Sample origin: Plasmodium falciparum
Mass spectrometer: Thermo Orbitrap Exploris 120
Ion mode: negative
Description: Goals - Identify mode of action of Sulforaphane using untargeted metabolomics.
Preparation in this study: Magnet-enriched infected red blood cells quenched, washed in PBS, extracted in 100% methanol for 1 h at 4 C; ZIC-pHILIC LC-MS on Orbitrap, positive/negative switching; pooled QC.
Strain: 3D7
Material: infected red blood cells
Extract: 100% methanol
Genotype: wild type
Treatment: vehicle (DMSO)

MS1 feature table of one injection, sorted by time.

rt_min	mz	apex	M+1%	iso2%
6.10	715.470	3.0e5	-	-
6.10	801.577	2.9e5	-	-
6.10	868.572	2.7e5	54	-
6.10	97.076	2.6e5	-	-
6.10	796.563	2.3e5	-	-
6.10	859.655	2.2e5	64	-
6.10	862.554	2.1e5	-	-
6.10	901.702	2.0e5	63	-
6.10	732.530	1.9e5	-	-
6.10	239.092	1.8e5	-	-
6.10	671.466	1.7e5	-	-
6.10	84.952	1.7e5	-	-
6.10	899.687	1.7e5	-	-
6.10	205.867	1.6e5	-	-
6.10	807.559	1.6e5	-	-
6.10	817.608	1.6e5	-	-
6.10	723.497	1.6e5	-	-
6.10	805.580	1.5e5	-	-
6.10	808.571	1.4e5	-	-
6.10	747.565	1.2e5	-	-
6.10	90.060	1.0e5	-	-
6.10	240.143	8.4e4	-	-
6.10	833.639	7.6e4	-	-
6.10	781.572	6.9e4	-	-
6.11	835.534	6.3e5	-	-
6.11	673.482	6.2e5	-	-
6.11	616.471	5.5e5	31	-
6.11	761.545	5.4e5	41	-
6.11	845.639	5.1e5	63	-
6.11	137.024	3.7e5	-	-
6.11	237.113	3.3e5	-	-
6.11	819.624	2.9e5	61	-
6.11	758.498	2.6e5	39	-
6.11	81.170	2.6e5	-	-
6.11	650.368	2.1e5	-	-
6.11	843.559	2.1e5	-	-
6.11	789.576	2.0e5	47	-
6.11	860.611	1.9e5	67	-
6.11	632.370	1.6e5	-	-
6.11	871.592	1.5e5	-	-
